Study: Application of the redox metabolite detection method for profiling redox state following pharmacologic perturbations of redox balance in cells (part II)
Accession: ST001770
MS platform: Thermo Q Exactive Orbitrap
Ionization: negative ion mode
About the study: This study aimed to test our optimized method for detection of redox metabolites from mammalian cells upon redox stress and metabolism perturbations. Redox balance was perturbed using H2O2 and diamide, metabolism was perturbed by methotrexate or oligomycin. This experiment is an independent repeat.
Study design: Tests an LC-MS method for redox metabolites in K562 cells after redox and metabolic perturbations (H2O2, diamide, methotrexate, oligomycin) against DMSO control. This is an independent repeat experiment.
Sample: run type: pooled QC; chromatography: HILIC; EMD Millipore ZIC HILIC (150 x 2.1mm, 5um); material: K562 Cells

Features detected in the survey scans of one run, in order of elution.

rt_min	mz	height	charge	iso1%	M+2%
8.80	328.117	6.7e5	1	13	-
8.80	644.271	7.9e4	-	-	-
8.82	664.120	6.0e5	1	30	4
8.82	188.021	4.7e5	-	-	-
8.82	436.160	4.2e5	-	-	-
8.82	163.074	4.1e5	-	-	-
8.82	304.079	4.0e5	1	13	-
8.82	152.044	2.7e5	-	-	-
8.82	334.126	2.3e5	1	5	-
8.82	261.132	1.8e5	-	-	-
8.82	649.306	1.4e5	1	15	-
8.82	327.057	1.4e5	-	-	-
8.82	297.883	1.2e5	-	-	-
8.82	384.105	1.2e5	1	30	-
8.82	159.066	1.1e5	-	-	-
8.82	283.102	1.0e5	-	-	-
8.82	169.098	9.9e4	-	-	-
8.82	133.014	9.8e4	-	-	-
8.82	89.037	9.6e4	-	-	-
8.82	392.202	7.0e4	-	-	-
8.82	167.012	6.9e4	-	-	-
8.82	518.235	6.8e4	-	-	-
8.82	332.057	6.7e4	-	-	-
8.82	239.140	6.1e4	-	-	-
8.84	283.114	6.2e5	1	13	-
8.84	418.149	6.9e4	-	-	-
8.85	119.035	9.6e5	-	-	-
8.85	143.035	9.4e5	-	-	-
8.85	357.068	5.1e5	1	13	-
8.85	211.002	3.9e5	-	-	-
8.85	397.089	3.8e5	1	10	-
8.85	80.965	2.7e5	-	-	-
8.85	140.983	2.2e5	-	-	-
8.85	212.065	2.1e5	-	-	-
8.85	295.885	1.6e5	-	-	-
8.85	346.090	1.3e5	-	-	-
8.85	346.128	1.3e5	-	-	-
8.85	387.079	1.1e5	-	-	-
8.85	540.217	1.1e5	-	-	-
8.85	75.045	1.1e5	-	-	-
8.85	158.127	1.1e5	-	-	-
8.85	261.150	1.0e5	-	-	-
8.85	162.077	1.0e5	-	-	-
8.85	137.036	9.6e4	-	-	-
8.85	144.111	9.3e4	-	-	-
8.85	369.085	8.8e4	-	-	-
8.85	122.025	8.5e4	-	-	-
8.85	116.035	7.1e4	-	-	-
8.85	414.172	6.5e4	-	-	-
8.85	282.252	6.3e4	-	-	-
8.85	624.228	6.2e4	-	-	-
8.85	322.090	6.1e4	-	-	-
8.85	304.069	6.1e4	-	-	-
8.85	345.105	6.1e4	-	-	-
8.85	691.323	5.9e4	-	-	-
8.87	383.101	6.4e5	-	-	-
8.87	382.105	1.6e5	-	-	-
8.87	339.075	1.3e5	-	-	-
8.87	387.062	8.4e4	-	-	-
8.89	352.094	7.4e5	-	-	-
8.89	365.053	2.8e5	-	-	-
8.89	212.002	2.4e5	-	-	-
8.89	307.115	2.4e5	1	15	-
8.89	139.979	2.0e5	-	-	-
8.89	224.065	1.7e5	-	-	-
8.89	100.986	1.6e5	-	-	-
8.89	177.041	1.5e5	-	-	-
8.89	171.103	1.3e5	-	-	-
8.89	92.048	1.2e5	-	-	-
8.89	258.062	1.2e5	-	-	-
8.89	297.047	1.1e5	-	-	-
8.89	430.009	1.1e5	-	-	-
8.89	341.151	9.7e4	-	-	-
8.89	364.057	9.2e4	-	-	-
8.89	357.047	8.4e4	-	-	-
8.89	185.082	8.2e4	-	-	-
8.89	364.070	8.0e4	-	-	-
8.89	112.040	7.6e4	-	-	-
8.89	230.013	7.0e4	-	-	-
8.89	223.028	6.8e4	-	-	-
8.89	226.018	6.4e4	-	-	-
8.89	397.116	6.2e4	-	-	-
8.89	430.113	6.2e4	-	-	-
8.92	255.992	5.1e5	1	11	-
8.92	130.087	4.0e5	-	-	-
8.92	296.047	2.8e5	-	-	-
8.92	180.060	2.5e5	-	-	-
8.92	116.072	1.8e5	-	-	-
8.92	211.083	1.6e5	-	-	-
8.92	293.036	1.5e5	-	-	-
8.92	162.049	1.2e5	-	-	-
8.92	145.051	1.0e5	-	-	-
8.92	138.015	1.0e5	-	-	-
8.92	157.087	9.9e4	-	-	-
8.92	95.980	8.9e4	-	-	-
8.92	436.057	8.1e4	-	-	-
8.92	399.084	7.8e4	-	-	-
8.92	249.056	6.9e4	-	-	-
8.92	293.052	6.3e4	-	-	-
8.92	237.062	6.2e4	-	-	-
